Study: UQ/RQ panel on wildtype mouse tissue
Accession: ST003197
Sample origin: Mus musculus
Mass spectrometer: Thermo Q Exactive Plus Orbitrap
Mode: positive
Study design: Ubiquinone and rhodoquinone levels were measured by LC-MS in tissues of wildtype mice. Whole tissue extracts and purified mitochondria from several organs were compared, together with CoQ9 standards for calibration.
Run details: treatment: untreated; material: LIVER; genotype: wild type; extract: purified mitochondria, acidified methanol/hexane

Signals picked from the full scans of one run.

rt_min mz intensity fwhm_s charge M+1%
9.77 810.6 1.0e5 7 - -
9.79 738.5 2.3e5 1 - -
9.79 766.5 2.2e5 2 - -
9.85 854.4 1.2e5 10 - -
9.88 766.5 2.9e5 5 - -
9.89 623.5 1.1e5 1 - -
9.90 790.5 1.8e5 7 - -
9.90 623.5 1.1e5 1 - -
9.93 623.5 1.2e5 1 - -
9.94 764.5 2.7e6 3 1 47
9.95 790.5 2.6e5 3 - -
9.96 623.5 1.3e5 2 - -
9.96 740.5 1.2e5 2 - -
9.97 764.5 2.9e6 1 1 48
9.98 766.5 3.9e5 1 - -
9.98 623.5 1.4e5 1 - -
9.98 740.5 1.3e5 1 - -
9.99 790.5 3.4e5 2 1 52
9.99 786.5 3.3e5 3 - -
10.01 808.5 1.5e5 1 - -
10.02 764.5 2.2e6 1 - -
10.02 786.5 6.1e5 3 1 49
10.02 808.5 2.2e5 1 - -
10.03 808.5 2.2e5 1 1 51
10.05 740.5 1.5e5 4 - -
10.06 764.5 2.4e6 2 - -
10.07 766.5 3.4e5 1 - -
10.08 740.5 2.2e5 2 - -
10.08 790.5 4.8e5 5 1 55
10.08 766.5 3.8e5 1 - -
10.08 623.5 1.2e5 1 - -
10.10 786.5 2.4e5 16 - -
10.10 623.5 1.4e5 2 - -
10.10 765.5 1.5e6 8 1 28
10.12 741.5 1.5e5 3 1 28
10.12 764.5 3.3e6 5 1 47
10.12 791.5 3.3e5 2 - -
10.13 765.5 1.6e6 2 - -
10.13 623.5 1.5e5 2 - -
10.13 791.5 3.4e5 1 - -
10.15 623.5 1.5e5 5 - -
10.15 766.5 4.6e5 1 - -
10.16 764.5 3.3e6 2 - -
10.16 766.5 4.7e5 2 - -
10.16 741.5 2.1e5 2 - -
10.18 767.5 1.1e5 9 - -
10.20 741.5 2.8e5 2 - -
10.21 790.5 8.2e5 8 - -
10.23 766.5 4.7e5 1 - -
10.23 623.5 1.5e5 2 - -
10.23 765.5 1.5e6 1 - -
10.26 741.5 3.8e5 4 1 28
10.26 792.5 1.4e5 25 - -
10.28 764.5 2.9e6 2 - -
10.28 742.5 1.1e5 1 - -
10.29 790.5 8.9e5 6 - -
10.30 740.5 1.0e6 2 - -
10.30 791.5 4.5e5 20 - -
10.31 767.5 1.3e5 7 - -
10.31 741.5 4.6e5 3 - -
10.32 766.5 5.1e5 6 - -
10.32 740.5 1.1e6 1 1 45
10.33 740.5 1.1e6 1 - -
10.34 741.5 5.2e5 1 1 27
10.35 764.5 2.5e6 2 - -
10.37 764.5 2.4e6 2 - -
10.37 741.5 5.8e5 1 - -
10.40 790.5 8.6e5 2 - -
10.40 741.5 6.1e5 2 - -
10.40 764.5 2.3e6 2 - -
10.41 741.5 6.0e5 1 - -
10.43 740.5 1.3e6 4 - -
10.43 766.5 6.2e5 7 - -
10.45 764.5 2.1e6 1 - -
10.45 741.5 6.4e5 2 - -
10.45 740.5 1.5e6 2 1 46
10.45 790.5 8.3e5 25 - -
10.48 791.5 4.0e5 2 - -
10.49 766.5 7.7e5 1 - -
10.50 740.5 1.4e6 1 - -
10.50 740.5 1.5e6 6 1 45
10.50 663.5 1.0e5 1 - -
10.50 767.5 3.1e5 9 - -
10.53 791.5 3.7e5 1 - -
10.54 764.5 1.7e6 18 - -
10.55 791.5 3.6e5 1 - -
10.56 766.5 9.0e5 1 - -
10.56 741.5 6.9e5 3 1 28
10.56 663.5 1.0e5 1 - -
10.56 768.5 1.0e5 7 - -
10.57 791.5 3.3e5 1 - -
10.58 766.5 9.2e5 1 - -
10.61 791.5 3.3e5 3 - -
10.61 766.5 9.9e5 1 - -
10.61 741.5 6.7e5 1 - -
10.62 740.5 1.4e6 1 1 48
10.62 766.5 9.8e5 1 - -
10.63 741.5 6.3e5 1 - -
10.64 791.5 3.0e5 0 - -
10.65 766.5 1.1e6 1 - -
10.65 791.5 3.0e5 2 - -
10.65 663.5 1.0e5 1 - -
10.66 768.5 1.4e5 5 - -
10.66 741.5 6.4e5 2 - -
10.68 766.5 1.1e6 2 - -
10.69 791.5 2.8e5 1 - -
10.69 766.5 1.1e6 1 - -
10.69 716.5 1.6e5 1 - -
10.70 741.5 6.1e5 1 - -
10.70 791.5 2.9e5 1 - -
10.70 766.5 1.1e6 1 - -
10.72 716.5 1.8e5 2 - -
10.72 791.5 2.6e5 3 - -
10.72 768.5 1.3e5 4 - -
10.73 766.5 1.2e6 2 1 44
10.73 741.5 5.9e5 2 - -
10.74 740.5 1.2e6 4 - -
10.74 716.5 2.0e5 2 - -
10.76 741.5 5.5e5 2 - -
10.77 766.5 1.1e6 2 - -
10.77 716.5 2.4e5 2 - -
10.77 791.5 2.4e5 1 - -
10.80 791.5 2.2e5 0 - -
10.80 766.5 1.2e6 2 - -
10.80 768.5 1.5e5 5 - -
10.81 716.5 2.9e5 3 1 44
10.81 791.5 2.3e5 2 - -
10.82 768.5 1.5e5 2 - -
10.82 740.5 1.2e6 1 1 45
10.82 766.5 1.2e6 6 - -
10.83 791.5 2.0e5 3 - -
10.84 663.5 1.1e5 3 - -
10.84 740.5 1.1e6 4 - -
10.85 768.5 1.5e5 1 - -
10.85 741.5 5.0e5 3 - -
10.86 764.5 8.2e5 13 - -
10.86 716.5 3.4e5 3 - -
10.88 768.5 1.5e5 5 - -
10.89 741.5 4.5e5 2 - -
10.90 716.5 3.5e5 2 - -
10.90 791.5 1.8e5 1 - -
10.91 740.5 9.2e5 2 - -
10.91 766.5 1.1e6 4 - -
10.92 742.5 1.6e5 3 - -
10.92 717.5 1.7e5 7 - -
10.93 791.5 1.7e5 3 - -
10.94 740.5 8.8e5 4 1 47
10.94 716.5 3.8e5 3 - -
10.97 716.5 4.1e5 3 1 45
10.99 766.5 1.0e6 2 - -
10.99 742.5 1.6e5 2 - -
11.01 716.5 4.4e5 1 - -
11.02 740.5 7.2e5 1 1 47
11.04 766.5 1.0e6 2 - -
11.04 740.5 7.1e5 2 1 47
11.05 717.5 2.1e5 4 - -
11.05 766.5 9.9e5 1 - -
11.06 741.5 3.3e5 1 - -
11.07 716.5 4.8e5 4 - -
11.08 740.5 6.8e5 2 1 48
11.10 766.5 9.9e5 3 - -
11.13 766.5 1.0e6 1 - -
11.13 741.5 3.0e5 6 - -
11.13 717.5 2.4e5 5 - -
11.13 768.5 1.3e5 13 - -
11.15 766.5 9.8e5 1 - -
11.15 764.5 4.8e5 4 - -
11.15 663.5 1.1e5 3 1 63
11.16 716.5 5.4e5 9 1 45
11.17 743.5 1.3e5 7 - -
11.18 717.5 2.4e5 1 - -
11.18 766.5 9.3e5 1 - -
11.19 663.5 1.0e5 1 - -
11.20 766.5 8.9e5 2 - -
11.24 766.5 9.0e5 1 - -
11.24 741.5 2.4e5 2 - -
11.25 717.5 2.3e5 2 - -
11.25 663.5 1.1e5 4 - -
11.27 717.5 2.3e5 3 - -
11.28 766.5 8.8e5 2 - -
11.31 766.5 8.1e5 1 - -
11.33 766.5 8.2e5 2 - -
11.33 717.5 2.3e5 1 1 27
11.33 768.5 1.1e5 3 - -
11.36 768.5 1.1e5 1 - -
11.36 663.5 1.1e5 1 - -
11.38 766.5 8.0e5 3 - -
11.38 768.5 1.1e5 3 - -
11.38 663.5 1.0e5 2 - -
11.39 717.5 2.2e5 1 - -
11.40 717.5 2.2e5 2 - -
11.42 766.5 7.9e5 3 - -
11.42 742.5 5.1e5 18 - -
11.43 663.5 1.2e5 1 - -
11.45 663.5 1.0e5 2 - -
11.45 717.5 2.0e5 2 - -
11.47 743.5 2.3e5 17 - -
11.49 766.5 7.2e5 1 - -
